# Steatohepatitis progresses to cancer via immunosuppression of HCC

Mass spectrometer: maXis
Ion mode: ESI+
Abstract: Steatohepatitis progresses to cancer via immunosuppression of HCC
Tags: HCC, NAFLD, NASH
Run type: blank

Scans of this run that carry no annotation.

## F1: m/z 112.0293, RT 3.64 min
112.0287	100
108.9539	5
106.0289	8
103.0236	8
99.0210	12
98.9727	4
98.0218	6
98.0006	5
97.0283	8
97.0087	4
93.0205	27
90.0155	6
84.0165	7
75.0111	7

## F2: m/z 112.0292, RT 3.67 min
112.0296	100
110.0164	11
106.0324	6
99.0216	27
98.0219	6
97.0305	5
93.0215	26
90.0141	7
81.0125	7

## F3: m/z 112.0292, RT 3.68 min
112.0292	100
100.9881	3
99.0214	14
98.0171	5
97.9830	3
97.0090	6
93.0209	43
84.0138	5
79.0176	6

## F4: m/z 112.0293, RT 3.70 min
112.0299	100
108.9572	4
107.0137	4
106.0291	6
100.0172	6
99.0232	28
93.0216	22
92.9441	4
84.0155	9
82.9829	5
75.0066	5

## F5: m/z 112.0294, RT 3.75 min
112.0287	100
108.0267	4
106.0302	13
106.0144	6
100.0119	16
99.0218	11
94.0246	6
93.0206	21
90.9490	4
88.0026	5

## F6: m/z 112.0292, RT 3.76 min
112.0296	100
107.0270	9
102.0267	7
99.0201	29
97.0109	16
93.0193	26
90.0165	17
89.0056	7
88.0217	16
84.0507	12
84.0109	10

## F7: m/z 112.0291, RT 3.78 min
112.0298	100
99.0205	5
98.0147	6
97.0295	8
93.0200	20
88.0257	15
87.0044	4
84.0175	12

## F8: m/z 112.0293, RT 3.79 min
112.0291	100
107.9178	5
106.0273	10
99.0200	32
98.9907	8
98.0060	15
94.9116	7
93.0224	27
90.0142	19
88.0222	12
88.0047	10
84.0161	18
79.9976	12

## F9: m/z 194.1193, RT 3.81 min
194.1200	100
180.9854	11
164.9864	8
156.0696	12
149.0104	10
148.0052	9
123.1173	7
116.9661	4

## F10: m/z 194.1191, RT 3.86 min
194.1199	100
184.1346	13
178.0904	6
177.1069	9
167.9422	4
148.9909	14
135.0576	13
128.9640	6
118.9418	6
116.9660	8

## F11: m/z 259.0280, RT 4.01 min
259.0253	47
257.2413	9
257.1386	13
239.1437	16
225.1743	6
224.1282	6
224.0572	7
223.0532	37
221.1434	18
220.9306	8
220.8907	11
214.0299	14
208.0040	17
207.1353	26
205.0394	15
205.0150	13
204.0055	10
203.0080	9
195.0352	16
187.0201	11
186.9906	9
184.9946	100
167.0276	12
166.9823	12
158.0023	12
149.0169	57
131.0017	8
112.9938	12

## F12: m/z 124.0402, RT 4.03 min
124.0405	100
88.0229	4

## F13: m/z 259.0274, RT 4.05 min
259.0288	76
244.1053	11
241.1409	17
241.0843	14
229.2143	10
223.0507	100
219.0985	8
216.9250	5
204.9745	11
203.0010	19
200.9924	6
186.9847	9
184.9940	47
184.9644	14
183.9909	17
168.0306	13
167.0202	8
149.0056	14
137.0986	14
131.0031	63
117.0255	24
111.1198	12
109.1032	18
85.0622	10

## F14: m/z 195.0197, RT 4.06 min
192.1298	15
188.1465	18
188.0605	13
177.0072	12
170.9420	13
149.0113	8
135.0441	100
132.0919	29
109.0228	18
101.0467	18

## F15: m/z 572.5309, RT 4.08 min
527.5176	12
527.0189	10
526.9915	7
526.5071	100
526.4507	6
525.2559	7
487.6751	7
467.9601	7
454.9411	9
442.7926	6
431.9484	6
423.1285	6
386.1817	8
375.1021	6
341.1973	6
316.1657	6
315.0726	6
311.1310	7
291.0155	6
283.0865	6
247.9971	8
190.9514	6
158.0014	8
149.0159	12
148.9924	6
136.0694	10
130.9989	10
101.0660	6

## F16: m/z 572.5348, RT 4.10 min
567.3142	10
528.4974	6
527.0066	27
526.5107	100
508.6122	7
507.5111	8
474.2915	7
469.9670	6
442.9924	6
442.7797	9
430.9717	6
430.9419	6
362.1624	6
357.2570	6
339.2326	6
337.2105	10
319.1130	6
311.1937	11
282.9288	8
268.1424	6
175.0393	5
167.0236	11
163.0768	6
149.0183	9
148.1482	6
131.0043	10
124.9920	6
86.0983	6

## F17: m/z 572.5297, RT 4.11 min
540.5211	7
527.9884	5
527.5021	6
527.0115	22
526.5079	100
525.0231	5
481.0716	5
479.9439	6
474.0199	4
442.9941	5
416.1767	6
413.6643	5
398.9030	5
396.1547	4
355.1881	4
333.1603	6
316.1996	5
305.1554	4
262.0532	5
261.0461	5
243.0458	4
233.1124	5
227.9420	5
223.0344	4
149.0135	6
131.0018	10
130.9711	5
86.0971	5

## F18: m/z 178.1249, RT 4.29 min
178.1243	100
167.0203	7
159.0164	7
155.0265	5
149.0131	19
135.9304	8
131.0077	12
119.0501	22
118.0812	7
106.9918	12
91.0521	19
81.0693	8

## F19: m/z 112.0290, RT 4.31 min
112.0295	100
110.0285	8
109.0271	9
103.0211	3
102.0259	4
99.0195	32
97.0207	8
95.0765	8
93.0217	27
84.0141	8
75.0092	19

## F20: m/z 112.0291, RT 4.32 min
112.0280	100
107.0229	5
99.0199	19
98.0178	4
93.0195	15
90.0161	6
88.0216	7

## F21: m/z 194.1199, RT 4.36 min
194.1203	100
177.1158	11
167.0244	16
157.0688	17
151.0947	5
150.9644	15
139.0524	12
136.0491	11
135.0471	15
134.9959	12
104.0137	35

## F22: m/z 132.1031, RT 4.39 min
132.1039	68
121.0370	6
93.0226	4
87.1001	5
86.0962	100

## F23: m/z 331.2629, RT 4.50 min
331.2595	100
329.2046	8
315.1680	11
307.2123	7
301.0471	5
296.1047	9
296.0677	11
295.0643	12
287.0899	12
287.0434	15
271.2448	12
260.2034	12
257.0949	8
256.2468	16
249.2535	8
241.0769	11
230.0486	11
203.0746	23
180.9765	8
177.0067	11
153.0378	15
150.1322	5
136.0669	13
133.1039	11
131.0885	8
131.0027	13

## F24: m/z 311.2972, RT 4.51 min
311.2964	100
293.1795	14
266.2578	15
265.2548	25
264.2403	15
247.2472	13
247.1784	12
239.0441	10
233.1069	10
225.1912	11
213.1813	10
185.9744	10
185.1573	15
179.0602	10
171.1426	12
165.1573	10
161.1372	10
149.1294	16
136.1237	10
129.1268	12
123.1195	20
111.0671	10
107.0934	13
97.0632	12
95.0872	20
84.0820	13
83.0845	13
81.0701	11

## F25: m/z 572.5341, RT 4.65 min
569.2291	8
535.9513	10
530.9990	9
528.5148	14
527.5002	11
527.0164	57
526.7258	8
526.5136	100
500.2124	10
453.9399	8
433.9352	13
431.9519	8
401.1560	10
393.9343	9
339.9438	10
337.2073	22
335.0509	9
333.1607	9
329.1594	12
315.6744	11
306.0212	9
279.0744	10
250.1743	11
223.0500	10
205.0572	8
169.0301	9
149.0194	15
80.9504	8

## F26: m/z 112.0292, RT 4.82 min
112.0294	100
107.0246	7
100.0153	6
99.0182	14
93.0194	29
79.0181	5

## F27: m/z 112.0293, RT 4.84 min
112.0290	100
99.0202	7
98.0063	8
93.0201	18

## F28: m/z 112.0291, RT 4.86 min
112.0296	100
109.0168	6
108.0264	24
106.0282	11
99.0220	23
98.9473	11
97.0234	20
93.0204	74
88.0043	13
82.9800	8
75.0077	9

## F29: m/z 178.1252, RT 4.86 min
178.1246	100
155.0333	14
150.0179	34
149.0155	25
148.9931	8
130.9951	10
119.0445	7
106.0371	5

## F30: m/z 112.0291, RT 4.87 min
112.0292	100
108.0274	7
106.0240	5
103.0237	6
99.0203	16
97.0108	5
93.0195	27
90.0135	10
88.0217	11
84.0140	17
